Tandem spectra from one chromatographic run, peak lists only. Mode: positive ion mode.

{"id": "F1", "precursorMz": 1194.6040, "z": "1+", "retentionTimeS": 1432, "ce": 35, "peak_list": [[415.1961,11],[513.2646,26],[600.8557,24],[833.4360,13],[1018.0568,100],[1031.5186,5],[1128.4104,22]]}

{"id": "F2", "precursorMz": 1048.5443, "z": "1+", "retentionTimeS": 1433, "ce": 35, "peak_list": [[379.3359,5],[397.3642,20],[413.2737,4],[415.2729,100],[416.3014,8],[559.1744,6],[577.1871,25],[578.2793,4],[723.2333,10],[885.1422,5]]}

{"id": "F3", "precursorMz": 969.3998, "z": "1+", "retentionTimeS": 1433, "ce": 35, "peak_list": [[492.2620,36],[613.3322,15],[645.0108,100],[775.1448,18],[789.2679,21],[806.7307,48],[807.3639,36],[919.3923,18],[937.1511,37],[951.1854,38]]}

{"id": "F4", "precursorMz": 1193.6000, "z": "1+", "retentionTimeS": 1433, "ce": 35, "peak_list": [[667.3607,21],[671.1712,5],[680.8416,100],[855.3553,13],[981.5996,9],[1017.5536,22],[1031.1080,45],[1111.7708,35],[1115.0808,13]]}

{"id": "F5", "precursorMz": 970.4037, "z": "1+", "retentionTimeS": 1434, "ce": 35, "peak_list": [[492.0987,44],[613.1738,67],[645.0633,100],[646.1935,76],[790.1395,43],[806.9204,35],[807.9231,88],[937.2986,58],[938.2410,64],[952.2800,57]]}

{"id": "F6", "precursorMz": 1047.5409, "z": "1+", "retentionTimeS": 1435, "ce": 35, "peak_list": [[397.2816,20],[415.3368,100],[541.3247,3],[559.3938,4],[577.2467,21],[721.1896,3],[723.2128,4],[739.0768,3],[885.1361,6],[1011.2493,3]]}

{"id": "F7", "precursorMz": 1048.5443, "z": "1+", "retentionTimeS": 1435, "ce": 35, "peak_list": [[379.1357,9],[397.3637,33],[398.3416,15],[411.1957,11],[415.2204,100],[416.3975,37],[577.4376,48],[578.3127,11],[723.6227,14],[738.8486,11]]}

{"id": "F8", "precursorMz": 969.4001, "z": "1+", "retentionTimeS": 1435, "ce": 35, "peak_list": [[492.1215,22],[613.2642,12],[645.1386,100],[757.4150,17],[775.1889,20],[789.2957,30],[807.0457,82],[919.2407,26],[937.3024,29],[951.2199,27]]}

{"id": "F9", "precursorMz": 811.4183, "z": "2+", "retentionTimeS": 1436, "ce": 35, "peak_list": [[666.0500,14],[680.0393,50],[680.9677,9],[723.0587,9],[736.5831,100],[737.5074,22],[787.8436,9],[788.6205,11],[793.1978,9],[1164.5322,17]]}

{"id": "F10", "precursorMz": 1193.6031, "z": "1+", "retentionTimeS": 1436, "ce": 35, "peak_list": [[495.3675,46],[751.1793,100],[923.4176,23],[1016.9773,41],[1103.4281,33]]}

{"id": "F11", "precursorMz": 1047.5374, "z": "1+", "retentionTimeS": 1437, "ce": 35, "peak_list": [[397.2744,16],[415.2618,100],[541.5980,4],[577.2960,22],[705.2267,3],[723.1923,5],[739.1938,6],[883.9575,5],[884.9292,9],[1020.0833,6]]}

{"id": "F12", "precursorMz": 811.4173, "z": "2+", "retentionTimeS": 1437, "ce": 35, "peak_list": [[666.0313,11],[679.8301,35],[680.5314,26],[722.7093,14],[736.5836,100],[737.4887,21],[787.8237,10],[788.5803,13],[1164.5200,22],[1165.5520,9]]}

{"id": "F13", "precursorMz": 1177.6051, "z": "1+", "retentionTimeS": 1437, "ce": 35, "peak_list": [[415.4535,100],[454.8929,20],[507.2011,24],[721.2564,14],[723.6176,15],[817.2092,54],[869.1425,15],[947.4818,51],[1062.5830,12],[1118.4856,22]]}

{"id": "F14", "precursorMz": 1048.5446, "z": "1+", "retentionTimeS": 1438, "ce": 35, "peak_list": [[397.2729,21],[398.2545,15],[415.3067,97],[416.2851,100],[504.0249,20],[559.0509,13],[562.0874,15],[577.6591,27],[578.4133,20],[724.8244,30]]}

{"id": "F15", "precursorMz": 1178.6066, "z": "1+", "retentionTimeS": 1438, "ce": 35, "peak_list": [[399.0723,20],[415.3355,100],[433.1119,28],[547.4689,20],[577.4070,72],[723.3193,52],[869.2412,71],[885.3274,32],[978.5388,22],[1144.6404,31]]}

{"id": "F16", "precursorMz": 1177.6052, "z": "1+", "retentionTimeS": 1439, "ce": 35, "peak_list": [[415.3335,18],[493.0101,26],[948.6772,100],[1053.8423,52]]}

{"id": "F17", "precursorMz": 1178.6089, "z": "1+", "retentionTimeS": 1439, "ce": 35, "peak_list": [[397.2498,30],[415.3502,100],[577.2958,95],[687.2682,34],[705.3451,20],[723.1931,76],[739.2259,27],[869.0264,39],[885.1125,30],[1031.2849,21]]}

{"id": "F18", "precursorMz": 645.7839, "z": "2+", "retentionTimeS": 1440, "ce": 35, "peak_list": [[404.3143,98],[433.3276,68],[436.4041,67],[463.5439,62],[482.2111,95],[559.0493,68],[613.2209,67],[615.2468,97],[627.2950,100],[627.9695,82]]}

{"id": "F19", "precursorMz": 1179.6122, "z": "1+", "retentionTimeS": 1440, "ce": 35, "peak_list": [[440.2881,9],[633.9218,22],[725.0380,10],[822.7012,32],[871.3855,13],[985.8024,12],[1087.3796,25],[1113.4280,49],[1151.6353,21],[1158.2786,100]]}

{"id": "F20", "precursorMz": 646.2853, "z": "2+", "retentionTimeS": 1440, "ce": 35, "peak_list": [[417.2166,39],[436.3358,52],[437.2214,37],[513.4427,58],[517.0516,100],[531.0566,43],[534.9628,37],[563.5818,55],[601.6371,48],[627.4067,59]]}

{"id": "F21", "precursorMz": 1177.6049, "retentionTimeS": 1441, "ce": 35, "peak_list": [[415.3301,100],[439.3157,8],[577.3628,28],[601.7086,22],[607.2294,16],[978.8461,26],[1031.2308,35]]}

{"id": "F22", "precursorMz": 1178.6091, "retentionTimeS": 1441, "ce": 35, "peak_list": [[397.0603,27],[415.2610,81],[433.1946,20],[577.3068,100],[687.2737,24],[705.3192,21],[723.2114,77],[833.2649,19],[869.1660,36],[885.2272,59]]}

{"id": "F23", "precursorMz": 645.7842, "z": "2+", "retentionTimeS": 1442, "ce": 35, "peak_list": [[356.9937,38],[404.3790,50],[433.2094,37],[436.1512,94],[485.1653,35],[517.0759,78],[572.2085,50],[612.8864,41],[623.0242,45],[627.8229,100]]}

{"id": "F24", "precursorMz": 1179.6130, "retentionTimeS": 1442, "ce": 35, "peak_list": [[361.0029,27],[705.5918,22],[721.7151,12],[791.4211,19],[962.6418,13],[1003.0132,37],[1033.4056,18],[1058.7156,40],[1149.4484,100],[1161.4923,20]]}

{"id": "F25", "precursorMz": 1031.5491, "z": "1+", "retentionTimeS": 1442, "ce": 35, "peak_list": [[379.3056,4],[397.2495,9],[415.2875,45],[541.3995,4],[577.2797,16],[579.4164,3],[723.3011,19],[725.2107,9],[869.3712,100],[995.3119,6]]}

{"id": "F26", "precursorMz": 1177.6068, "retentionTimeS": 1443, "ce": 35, "peak_list": [[409.9486,46],[723.4375,28],[739.2499,23],[1034.2078,15],[1072.5808,100],[1123.5659,24]]}

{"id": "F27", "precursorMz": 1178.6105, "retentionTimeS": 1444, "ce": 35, "peak_list": [[397.2831,26],[415.2131,93],[577.2513,88],[687.1467,25],[723.2223,100],[867.3845,17],[869.2618,52],[885.1969,46],[1015.0730,18],[1031.2916,27]]}

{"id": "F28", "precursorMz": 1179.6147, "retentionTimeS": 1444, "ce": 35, "peak_list": [[416.0258,64],[578.3838,73],[579.2303,78],[671.0443,44],[712.1125,49],[724.2821,100],[834.1100,44],[1016.2518,47],[1033.2053,53],[1147.7455,91]]}

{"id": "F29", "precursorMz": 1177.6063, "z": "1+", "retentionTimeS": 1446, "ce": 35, "peak_list": [[415.4997,15],[579.2169,69],[619.1680,81],[656.9762,38],[723.2407,25],[849.5977,58],[891.2793,25],[941.2250,25],[1005.3370,35],[1015.0596,100]]}

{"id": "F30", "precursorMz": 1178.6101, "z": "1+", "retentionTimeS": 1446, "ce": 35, "peak_list": [[415.2798,73],[525.0660,39],[577.4629,98],[723.1407,100],[851.2305,22],[869.3610,31],[885.2515,21],[1031.3279,31],[1123.6187,24],[1157.0646,19]]}

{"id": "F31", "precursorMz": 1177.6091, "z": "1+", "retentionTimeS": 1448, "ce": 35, "peak_list": [[415.1732,63],[491.6830,45],[577.3246,100],[579.3826,40],[711.2979,27],[723.1894,37],[868.8322,30],[885.1914,61],[978.8110,68],[1008.2179,27]]}

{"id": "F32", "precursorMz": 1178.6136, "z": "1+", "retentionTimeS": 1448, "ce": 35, "peak_list": [[397.3226,27],[415.2380,100],[577.1154,38],[578.0408,28],[619.1001,23],[722.8014,28],[723.4180,37],[851.3035,64],[869.4176,25],[950.9714,24]]}

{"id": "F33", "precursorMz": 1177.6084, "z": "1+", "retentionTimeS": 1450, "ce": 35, "peak_list": [[378.9268,100],[381.1620,54],[491.5449,30],[687.1856,39],[705.4241,22],[723.1229,30],[869.4027,80],[977.1957,24],[1014.5614,49],[1081.3691,57]]}

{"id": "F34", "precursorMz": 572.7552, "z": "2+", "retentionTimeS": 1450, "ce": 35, "peak_list": [[462.1013,8],[470.1821,10],[513.1151,5],[543.0230,100],[551.9235,23],[631.2178,4],[793.2784,5],[810.8441,2],[939.3109,2],[956.9257,2]]}

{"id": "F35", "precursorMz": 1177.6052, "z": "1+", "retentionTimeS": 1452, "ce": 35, "peak_list": [[578.5682,49],[599.2651,50],[605.3037,100],[704.8828,48],[751.1387,60],[833.3112,50],[870.3430,44],[1015.4430,48],[1082.6792,55],[1087.0081,44]]}

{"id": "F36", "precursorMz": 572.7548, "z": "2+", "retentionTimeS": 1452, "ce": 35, "peak_list": [[462.0674,5],[470.0535,12],[506.1007,2],[512.9715,6],[542.9694,100],[543.7612,2],[551.9852,23],[631.2186,4],[793.1524,4],[939.1099,3]]}

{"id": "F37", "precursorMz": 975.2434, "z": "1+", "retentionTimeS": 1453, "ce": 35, "peak_list": [[287.0852,16],[350.9269,2],[463.1192,100],[812.7932,44],[939.2352,4]]}

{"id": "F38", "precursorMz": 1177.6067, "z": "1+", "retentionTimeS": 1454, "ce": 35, "peak_list": [[723.4525,69],[830.7328,100],[869.4517,41],[1015.3088,61]]}

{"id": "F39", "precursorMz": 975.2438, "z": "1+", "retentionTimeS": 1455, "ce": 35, "peak_list": [[287.1733,20],[350.8510,2],[463.1688,100],[812.8320,56],[942.4958,2],[956.8655,4]]}

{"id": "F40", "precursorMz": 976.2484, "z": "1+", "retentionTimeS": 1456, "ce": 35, "peak_list": [[432.0776,58],[463.1725,52],[624.1976,40],[625.1484,48],[727.0314,38],[784.0377,52],[821.4725,39],[914.1115,43],[920.1783,100],[943.1873,80]]}

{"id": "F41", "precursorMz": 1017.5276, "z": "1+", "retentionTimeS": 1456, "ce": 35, "peak_list": [[397.1473,15],[415.2801,82],[577.2749,40],[709.3741,12],[711.1251,7],[723.3971,11],[854.7831,19],[855.3845,100],[871.1938,6],[885.2219,9]]}

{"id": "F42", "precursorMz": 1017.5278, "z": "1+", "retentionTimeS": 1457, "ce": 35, "peak_list": [[397.2899,10],[415.2667,63],[561.3422,3],[577.3423,22],[709.2155,7],[711.3192,7],[723.2197,11],[853.0959,4],[855.2365,100],[885.2810,8]]}

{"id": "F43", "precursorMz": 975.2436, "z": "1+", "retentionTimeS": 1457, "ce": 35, "peak_list": [[287.1229,30],[463.0969,100],[571.4000,4],[812.0809,8],[812.8476,29],[901.0108,4],[928.4955,7],[931.2680,3],[952.3083,10],[958.4739,5]]}

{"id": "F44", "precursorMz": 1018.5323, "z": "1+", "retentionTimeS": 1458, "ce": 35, "peak_list": [[397.1841,13],[398.2159,8],[415.2393,50],[416.2867,34],[577.1918,18],[578.3378,18],[724.3216,7],[855.2416,53],[856.2273,100],[886.3258,8]]}

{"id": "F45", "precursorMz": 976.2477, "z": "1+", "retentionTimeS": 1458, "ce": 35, "peak_list": [[351.9452,67],[756.2756,42],[772.2949,27],[778.1407,11],[812.2257,64],[814.4999,100],[828.9887,12],[858.2267,20],[889.7339,36],[958.3249,31]]}

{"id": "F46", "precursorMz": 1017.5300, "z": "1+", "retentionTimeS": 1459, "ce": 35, "peak_list": [[397.2983,21],[415.2569,50],[561.6178,4],[577.2722,21],[709.2351,7],[723.1156,6],[853.2903,6],[855.1614,100],[855.8337,5],[885.0859,14]]}

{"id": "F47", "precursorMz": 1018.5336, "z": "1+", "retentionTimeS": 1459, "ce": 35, "peak_list": [[397.2804,10],[415.2208,69],[416.2065,17],[577.2988,24],[578.3117,11],[709.2700,6],[723.2108,14],[855.2817,100],[856.4086,64],[885.1656,11]]}

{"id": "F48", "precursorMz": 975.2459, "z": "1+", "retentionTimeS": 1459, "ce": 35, "peak_list": [[287.1306,41],[392.0696,10],[463.2413,100],[625.0612,13],[781.0432,8],[812.0297,17],[812.9153,25],[886.7158,26],[893.1376,14],[934.8520,20]]}

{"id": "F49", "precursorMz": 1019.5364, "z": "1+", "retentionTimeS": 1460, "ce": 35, "peak_list": [[398.1858,15],[415.2100,53],[416.2411,27],[417.3038,15],[577.2108,16],[578.2222,32],[855.3219,34],[856.3319,100],[857.3551,88],[886.3624,20]]}

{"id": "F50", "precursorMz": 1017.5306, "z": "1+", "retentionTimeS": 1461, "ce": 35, "peak_list": [[379.2563,12],[397.2444,50],[415.1291,66],[577.4543,31],[705.1781,17],[723.2986,9],[855.2825,100],[884.7667,2],[963.7778,4],[984.5345,14]]}

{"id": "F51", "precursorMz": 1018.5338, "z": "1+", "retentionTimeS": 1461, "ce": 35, "peak_list": [[397.2179,9],[398.3317,8],[415.2448,60],[416.4122,38],[577.3257,25],[578.3902,20],[723.1256,9],[724.1305,10],[855.3232,60],[856.3411,100]]}

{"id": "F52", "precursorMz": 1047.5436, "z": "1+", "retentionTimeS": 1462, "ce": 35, "peak_list": [[379.2865,4],[397.2255,32],[415.2509,100],[577.2739,44],[723.3817,20],[739.2274,15],[881.6687,5],[883.2362,22],[884.4104,50],[885.3550,7]]}

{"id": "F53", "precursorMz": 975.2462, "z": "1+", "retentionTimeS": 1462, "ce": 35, "peak_list": [[355.2979,13],[413.2773,12],[463.0271,100],[613.9872,13],[624.7452,29],[796.9991,11],[812.4551,55],[813.1720,21],[856.3073,15],[945.5656,14]]}

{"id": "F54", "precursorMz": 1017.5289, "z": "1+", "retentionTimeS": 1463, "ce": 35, "peak_list": [[397.2311,9],[415.3228,57],[559.3639,3],[577.3063,26],[709.3939,4],[723.2207,14],[738.9608,5],[855.2139,100],[885.1448,9],[981.5022,3]]}

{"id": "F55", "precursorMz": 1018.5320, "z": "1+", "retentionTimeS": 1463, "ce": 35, "peak_list": [[397.3507,9],[415.2121,47],[416.1744,32],[577.2393,22],[578.1930,9],[723.1829,7],[724.3330,9],[855.2384,58],[856.2495,100],[886.2786,10]]}

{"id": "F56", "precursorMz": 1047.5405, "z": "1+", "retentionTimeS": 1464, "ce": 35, "peak_list": [[397.4825,16],[415.1984,100],[577.2686,39],[723.2618,9],[883.2242,9],[884.0616,32],[884.7004,21],[885.3229,13],[994.2339,14],[1011.1294,8]]}

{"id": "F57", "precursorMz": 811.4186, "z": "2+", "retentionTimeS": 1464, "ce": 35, "peak_list": [[665.8740,9],[666.7145,7],[680.0778,49],[680.9903,9],[723.2135,7],[736.6078,100],[737.4619,18],[788.1368,19],[1164.5537,17],[1165.5406,9]]}

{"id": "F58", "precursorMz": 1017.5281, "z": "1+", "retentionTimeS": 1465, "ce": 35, "peak_list": [[379.2407,5],[397.3344,11],[415.3651,61],[577.2244,32],[722.7871,4],[723.5414,8],[837.3535,4],[855.3666,100],[885.2841,10],[981.0197,4]]}

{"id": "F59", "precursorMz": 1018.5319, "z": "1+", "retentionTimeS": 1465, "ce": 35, "peak_list": [[415.2673,77],[416.2542,17],[577.3082,53],[578.2765,34],[709.3600,18],[723.2239,31],[855.2493,100],[856.3679,69],[885.2740,13],[886.4553,15]]}

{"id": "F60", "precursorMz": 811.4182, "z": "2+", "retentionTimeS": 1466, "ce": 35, "peak_list": [[666.0648,24],[679.8080,45],[680.5270,47],[722.6683,19],[736.3222,97],[737.0126,100],[788.1016,31],[1164.5435,28],[1165.5732,15],[1221.5608,13]]}

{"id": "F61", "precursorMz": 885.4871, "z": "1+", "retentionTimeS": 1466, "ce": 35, "peak_list": [[271.2424,17],[379.3072,5],[397.3151,14],[415.2519,33],[559.2328,3],[577.2643,16],[579.2150,8],[705.3046,3],[723.3571,100],[849.2422,4]]}

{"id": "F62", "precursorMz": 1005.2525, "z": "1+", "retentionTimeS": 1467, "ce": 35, "peak_list": [[287.0656,42],[381.2383,14],[413.2257,13],[463.0917,100],[482.7357,10],[842.7563,72],[877.2430,15],[921.8892,19],[970.9465,20],[987.2762,10]]}

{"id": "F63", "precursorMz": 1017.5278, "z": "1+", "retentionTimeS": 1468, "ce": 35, "peak_list": [[379.2217,5],[397.2823,12],[399.1943,5],[415.3044,51],[577.3340,25],[709.1680,5],[723.2390,8],[854.1628,3],[855.3340,100],[885.4802,6]]}

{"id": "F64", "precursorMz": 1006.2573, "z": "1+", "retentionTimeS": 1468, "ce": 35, "peak_list": [[287.1086,19],[381.1336,4],[463.0611,100],[842.2344,14],[842.8933,54]]}

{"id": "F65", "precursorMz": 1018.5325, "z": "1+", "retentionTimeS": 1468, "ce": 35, "peak_list": [[397.3354,23],[415.2423,81],[416.1859,31],[577.2589,35],[578.3651,12],[709.1796,14],[723.3641,14],[855.1973,100],[856.3534,82],[885.6929,14]]}

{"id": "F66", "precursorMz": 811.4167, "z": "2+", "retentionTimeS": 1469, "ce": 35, "peak_list": [[665.7914,7],[680.1231,47],[722.6141,11],[736.6219,100],[737.5018,13],[788.1010,17],[793.7268,7],[1065.4907,7],[1164.5433,18],[1165.5620,10]]}

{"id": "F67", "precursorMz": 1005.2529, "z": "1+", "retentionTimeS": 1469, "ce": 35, "peak_list": [[286.9954,41],[339.1036,43],[463.1657,100],[626.2452,19],[753.6763,27],[843.0205,79],[877.3876,41],[906.0461,53],[970.0200,30],[973.2024,38]]}

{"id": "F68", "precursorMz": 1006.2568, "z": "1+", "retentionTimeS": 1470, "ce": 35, "peak_list": [[287.0758,18],[381.0420,3],[463.0938,100],[842.1978,7],[842.8478,54]]}

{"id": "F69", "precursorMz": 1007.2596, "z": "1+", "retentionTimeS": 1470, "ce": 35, "peak_list": [[287.0747,24],[462.9704,100],[464.0872,63],[465.1872,12],[565.1476,9],[843.0010,48],[843.8627,69],[844.9126,14],[898.2411,9],[921.1115,37]]}

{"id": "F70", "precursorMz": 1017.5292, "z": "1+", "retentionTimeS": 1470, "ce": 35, "peak_list": [[397.2374,12],[415.2715,54],[577.3633,24],[709.5111,5],[710.8110,4],[711.4160,4],[723.3347,12],[855.2839,100],[885.2363,7],[981.3625,4]]}

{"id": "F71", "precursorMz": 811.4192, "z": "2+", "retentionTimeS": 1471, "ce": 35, "peak_list": [[666.1251,15],[679.8203,24],[680.5272,30],[722.3757,8],[723.0424,7],[736.5980,100],[737.5203,20],[788.0912,15],[1164.5486,13],[1165.6467,11]]}

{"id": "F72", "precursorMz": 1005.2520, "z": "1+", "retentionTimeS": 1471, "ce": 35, "peak_list": [[286.9731,34],[320.9612,28],[463.0450,100],[469.5249,36],[825.4069,38],[842.6545,83],[884.9747,25],[934.3130,33],[943.4269,34],[987.5790,67]]}

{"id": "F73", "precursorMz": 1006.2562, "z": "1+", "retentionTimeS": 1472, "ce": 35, "peak_list": [[287.1544,18],[381.1374,4],[463.0501,100],[842.6019,66]]}

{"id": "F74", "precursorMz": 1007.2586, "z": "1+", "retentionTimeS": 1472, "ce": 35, "peak_list": [[287.1492,30],[381.4428,16],[463.0024,100],[464.0756,27],[802.5802,11],[843.6426,89],[844.4821,15],[867.1392,18],[970.9531,14],[980.9335,38]]}

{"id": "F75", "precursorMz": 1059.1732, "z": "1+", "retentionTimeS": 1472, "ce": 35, "peak_list": [[437.1283,18],[517.0532,95],[597.1437,25],[628.9913,35],[692.9688,66],[721.0242,100],[865.0690,21],[882.4070,17],[883.0302,71],[896.8195,50]]}

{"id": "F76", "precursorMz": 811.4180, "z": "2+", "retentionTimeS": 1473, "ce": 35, "peak_list": [[666.5829,8],[680.1032,49],[681.0026,11],[723.0905,9],[736.6072,100],[737.5245,19],[788.1237,19],[1065.5486,8],[1164.5685,15],[1165.5908,10]]}

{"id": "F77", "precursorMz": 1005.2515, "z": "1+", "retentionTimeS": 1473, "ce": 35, "peak_list": [[463.1764,100],[491.3261,7],[565.3295,7],[666.9624,7],[693.4410,19],[818.9552,8],[842.9335,70],[917.0759,11],[973.0574,9],[996.7916,8]]}

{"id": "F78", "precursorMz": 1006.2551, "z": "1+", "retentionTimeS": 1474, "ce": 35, "peak_list": [[287.1578,17],[381.0300,4],[463.0858,100],[842.0022,6],[842.7904,59]]}

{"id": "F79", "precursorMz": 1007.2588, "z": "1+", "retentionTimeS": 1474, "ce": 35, "peak_list": [[307.9578,27],[380.1441,27],[612.8832,39],[656.2620,25],[686.5680,100],[844.5089,36],[961.3771,27],[963.9446,27],[966.0146,49],[988.6588,26]]}

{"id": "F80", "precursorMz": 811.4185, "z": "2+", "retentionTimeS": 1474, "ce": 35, "peak_list": [[666.0738,14],[680.1141,47],[681.0758,8],[722.3795,8],[723.0984,8],[736.5902,100],[737.5009,21],[788.1451,18],[1164.5276,16],[1165.5240,11]]}

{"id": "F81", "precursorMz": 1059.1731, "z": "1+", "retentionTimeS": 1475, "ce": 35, "peak_list": [[517.0311,100],[597.1329,26],[628.9843,28],[692.9691,49],[720.9871,85],[823.0840,15],[865.2032,15],[883.0140,52],[896.9552,52],[1040.9503,16]]}

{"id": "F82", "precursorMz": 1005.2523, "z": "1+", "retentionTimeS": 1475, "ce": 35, "peak_list": [[287.2311,21],[381.2866,5],[463.0838,100],[813.3065,6],[841.9160,16],[842.9106,25],[942.5671,7],[953.3129,8],[986.1245,7],[987.6074,10]]}

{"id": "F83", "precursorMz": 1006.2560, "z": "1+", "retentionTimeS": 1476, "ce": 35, "peak_list": [[287.0580,14],[463.0871,100],[612.8717,4],[647.0061,4],[666.7770,5],[813.3184,6],[842.7438,63],[941.2573,7],[958.0457,4],[987.1006,8]]}

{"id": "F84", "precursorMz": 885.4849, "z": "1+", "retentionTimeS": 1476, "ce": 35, "peak_list": [[253.2271,8],[271.1795,11],[379.3846,5],[397.2416,8],[415.3601,24],[577.2654,17],[579.1013,13],[705.2787,3],[723.2633,100],[849.3521,4]]}

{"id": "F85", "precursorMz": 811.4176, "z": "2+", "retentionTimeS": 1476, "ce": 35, "peak_list": [[665.8331,8],[680.0676,48],[681.0068,9],[722.6408,12],[736.5845,100],[737.4213,15],[788.1061,18],[793.5428,7],[1164.5470,17],[1165.5449,11]]}

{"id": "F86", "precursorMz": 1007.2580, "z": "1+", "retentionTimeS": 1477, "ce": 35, "peak_list": [[287.3181,14],[462.9734,100],[464.1255,44],[724.8055,23],[761.5660,25],[843.8514,26],[870.5267,19],[942.1389,60],[960.2439,16],[988.1404,67]]}

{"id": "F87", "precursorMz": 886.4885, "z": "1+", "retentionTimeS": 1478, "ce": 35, "peak_list": [[253.2598,5],[271.2227,11],[379.2800,3],[397.3344,12],[415.3260,23],[433.1014,3],[577.3160,18],[579.0198,10],[723.2785,100],[849.4053,4]]}

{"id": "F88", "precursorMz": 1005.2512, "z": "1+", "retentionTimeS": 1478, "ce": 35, "peak_list": [[453.4517,6],[463.0947,35],[808.8080,4],[836.3041,6],[842.6969,18],[939.1693,5],[940.1477,32],[941.1931,8],[945.9733,9],[986.1277,100]]}

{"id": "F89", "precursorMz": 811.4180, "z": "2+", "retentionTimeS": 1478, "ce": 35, "peak_list": [[666.0687,22],[680.1022,83],[680.9823,16],[722.6231,20],[736.3806,100],[737.0571,81],[788.1619,27],[793.2642,10],[1164.4924,24],[1165.5406,15]]}

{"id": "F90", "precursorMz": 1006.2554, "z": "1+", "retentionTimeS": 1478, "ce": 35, "peak_list": [[287.2420,26],[463.0970,100],[622.8320,31],[812.6892,14],[829.9558,28],[842.5006,47],[843.1804,17],[843.8232,17],[941.0590,99],[987.2417,90]]}

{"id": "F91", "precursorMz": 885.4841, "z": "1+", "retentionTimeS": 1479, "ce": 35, "peak_list": [[253.2697,4],[271.1801,10],[397.2298,10],[415.2783,24],[433.2225,3],[577.3387,18],[579.1058,9],[722.7424,4],[723.3749,100],[849.3615,4]]}

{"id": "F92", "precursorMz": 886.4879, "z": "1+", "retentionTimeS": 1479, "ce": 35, "peak_list": [[253.3199,6],[271.2118,11],[397.2295,9],[415.2542,25],[416.2109,5],[577.2560,17],[578.2899,8],[579.1722,9],[723.2706,100],[724.2800,43]]}

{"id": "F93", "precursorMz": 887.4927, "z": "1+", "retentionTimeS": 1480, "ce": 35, "peak_list": [[271.1645,11],[415.2823,14],[416.2446,21],[417.2651,10],[578.3950,12],[579.3969,20],[723.2525,21],[724.3911,62],[725.3780,100],[851.3264,10]]}

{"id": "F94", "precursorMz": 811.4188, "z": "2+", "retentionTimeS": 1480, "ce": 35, "peak_list": [[680.0864,46],[681.0038,9],[722.5966,13],[736.5837,100],[737.4691,17],[787.8063,10],[788.5656,10],[793.1491,9],[1164.5601,17],[1165.5634,9]]}

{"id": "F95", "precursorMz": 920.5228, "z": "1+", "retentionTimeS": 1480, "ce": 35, "peak_list": [[288.3442,5],[452.9446,8],[790.0706,25],[813.3953,8],[837.2365,100],[847.6454,7],[866.3943,10],[876.8094,10],[887.1636,52],[888.3580,7]]}

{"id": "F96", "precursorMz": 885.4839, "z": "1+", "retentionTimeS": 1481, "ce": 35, "peak_list": [[253.2421,8],[271.2615,11],[379.2793,4],[397.2945,10],[415.2568,23],[433.1655,2],[577.3278,15],[579.1611,9],[723.2674,100],[849.3994,2]]}

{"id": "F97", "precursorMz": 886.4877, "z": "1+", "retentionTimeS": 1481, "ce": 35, "peak_list": [[253.1935,5],[271.2059,13],[397.2238,13],[415.2209,22],[433.0339,3],[577.2888,15],[579.0217,10],[723.2806,100],[724.3350,21],[849.4024,3]]}

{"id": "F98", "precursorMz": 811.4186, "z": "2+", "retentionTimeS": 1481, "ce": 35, "peak_list": [[666.7166,10],[680.0811,51],[681.0464,11],[736.5898,100],[737.4777,19],[787.7955,10],[788.6053,14],[793.1961,9],[1164.5465,18],[1165.5558,10]]}

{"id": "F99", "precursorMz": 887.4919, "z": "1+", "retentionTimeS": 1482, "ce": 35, "peak_list": [[271.2268,9],[272.2955,9],[415.2758,10],[416.2378,17],[417.2543,9],[578.4329,9],[579.2999,11],[723.2907,15],[724.4556,51],[725.3184,100]]}

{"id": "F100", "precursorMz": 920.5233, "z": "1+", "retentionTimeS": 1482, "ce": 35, "peak_list": [[500.7274,44],[598.1232,50],[681.3287,72],[753.3250,42],[790.1976,78],[837.0043,73],[842.9144,100],[883.9457,35],[904.4478,42],[906.2134,41]]}

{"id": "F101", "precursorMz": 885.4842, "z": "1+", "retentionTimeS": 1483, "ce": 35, "peak_list": [[253.2289,6],[255.2197,3],[271.2083,11],[379.3229,4],[397.2924,9],[415.2355,21],[577.2010,16],[579.1442,7],[723.2378,100],[849.3563,3]]}

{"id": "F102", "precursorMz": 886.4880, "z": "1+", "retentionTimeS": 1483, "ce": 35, "peak_list": [[253.2252,7],[271.1651,9],[379.3563,4],[397.2002,10],[415.2137,24],[577.2582,16],[579.2859,9],[723.2532,100],[724.2593,9],[849.3226,4]]}

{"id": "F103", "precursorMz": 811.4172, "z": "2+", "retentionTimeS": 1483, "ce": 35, "peak_list": [[666.0805,12],[679.8009,25],[680.4810,30],[722.5873,11],[736.6262,100],[737.6118,19],[787.8279,9],[788.5725,13],[1164.5618,14],[1165.5063,10]]}

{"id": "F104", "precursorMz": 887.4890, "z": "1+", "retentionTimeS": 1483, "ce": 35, "peak_list": [[253.2859,8],[271.2623,9],[398.1523,9],[415.2330,14],[416.2118,16],[578.2694,14],[579.2731,9],[723.4831,32],[724.3152,100],[725.2711,35]]}

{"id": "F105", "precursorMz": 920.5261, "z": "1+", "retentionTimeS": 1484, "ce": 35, "peak_list": [[588.2747,12],[607.4792,8],[612.9324,20],[667.8138,10],[764.8784,13],[790.1576,28],[811.6091,22],[830.5569,18],[836.8295,100],[895.6496,15]]}

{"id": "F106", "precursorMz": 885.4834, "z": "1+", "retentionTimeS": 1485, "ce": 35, "peak_list": [[253.2561,6],[271.2582,13],[397.1537,8],[415.3118,20],[433.2273,3],[577.2477,17],[579.2862,8],[705.3213,2],[723.3565,100],[849.2739,4]]}

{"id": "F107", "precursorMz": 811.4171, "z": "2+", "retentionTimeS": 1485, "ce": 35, "peak_list": [[666.0744,10],[679.8353,23],[680.4887,29],[722.6384,13],[736.5696,100],[737.5041,17],[788.1641,19],[1164.5391,14],[1165.6489,11],[1221.5400,8]]}

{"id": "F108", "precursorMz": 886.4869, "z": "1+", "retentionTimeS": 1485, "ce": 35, "peak_list": [[253.2365,6],[271.2312,10],[379.3228,3],[397.2690,8],[415.2484,23],[577.2559,16],[579.0717,9],[723.2787,100],[724.2853,6],[849.3218,3]]}

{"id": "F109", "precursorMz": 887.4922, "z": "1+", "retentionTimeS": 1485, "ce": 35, "peak_list": [[271.2407,12],[398.4673,11],[415.3476,13],[416.2823,22],[578.3514,20],[581.3286,11],[723.2964,25],[724.2668,94],[725.3149,100],[838.1127,11]]}

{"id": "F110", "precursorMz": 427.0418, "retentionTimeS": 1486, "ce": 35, "peak_list": [[278.0974,12],[365.3525,2],[379.9161,2],[382.9701,3],[385.0179,2],[395.0217,4],[410.9109,100],[411.8972,11]]}

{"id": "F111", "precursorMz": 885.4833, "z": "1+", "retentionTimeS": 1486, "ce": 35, "peak_list": [[253.3031,6],[271.1778,11],[379.2957,6],[397.2030,9],[415.2982,21],[433.1452,3],[577.2121,17],[579.0223,10],[723.3261,100],[849.3332,4]]}

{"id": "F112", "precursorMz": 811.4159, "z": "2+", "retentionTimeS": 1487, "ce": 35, "peak_list": [[666.0650,18],[680.0726,68],[680.9920,15],[722.6499,24],[736.3278,100],[737.0470,72],[788.0679,26],[1065.4326,11],[1164.5665,23],[1165.5614,14]]}

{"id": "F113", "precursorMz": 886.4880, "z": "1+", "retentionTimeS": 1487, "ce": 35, "peak_list": [[253.2527,7],[271.1768,12],[397.2640,11],[415.2560,22],[416.3102,4],[433.1192,4],[577.3055,17],[579.2374,10],[723.2474,100],[724.3474,21]]}

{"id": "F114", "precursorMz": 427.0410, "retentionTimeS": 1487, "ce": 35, "peak_list": [[278.1843,10],[279.1331,2],[368.1607,2],[383.1818,5],[394.8329,8],[408.2604,3],[409.1608,8],[411.0026,100],[412.0702,14]]}

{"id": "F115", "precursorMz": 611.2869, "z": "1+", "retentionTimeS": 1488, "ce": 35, "peak_list": [[195.0904,15],[366.3112,11],[397.2669,50],[398.2762,100],[399.2595,19],[437.2883,14],[448.2122,47],[449.2318,98],[450.1910,26],[578.2328,32]]}

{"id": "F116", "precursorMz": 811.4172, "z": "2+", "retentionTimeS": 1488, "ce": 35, "peak_list": [[666.6001,8],[680.0983,46],[681.0096,9],[722.3491,8],[723.0556,8],[736.5787,100],[737.5991,19],[788.0922,18],[1164.5781,16],[1165.5566,11]]}

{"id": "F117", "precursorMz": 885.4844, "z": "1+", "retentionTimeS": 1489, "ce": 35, "peak_list": [[253.2479,7],[271.2509,12],[379.4002,4],[397.3240,10],[415.2294,20],[433.1328,3],[577.3533,14],[579.1977,10],[723.1921,100],[849.2997,4]]}

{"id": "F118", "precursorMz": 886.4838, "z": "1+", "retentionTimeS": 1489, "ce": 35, "peak_list": [[253.2606,7],[271.2469,12],[379.3890,3],[397.2593,7],[415.2155,25],[577.2984,15],[579.0789,9],[723.2141,100],[724.2291,13],[849.3173,4]]}

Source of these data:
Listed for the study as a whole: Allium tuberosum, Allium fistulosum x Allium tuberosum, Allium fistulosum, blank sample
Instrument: LTQ-FT (Thermo Fisher Scientific)
Sample: organism: Allium fistulosum; tissue: leaf; cultivar: Nissatonegi
Data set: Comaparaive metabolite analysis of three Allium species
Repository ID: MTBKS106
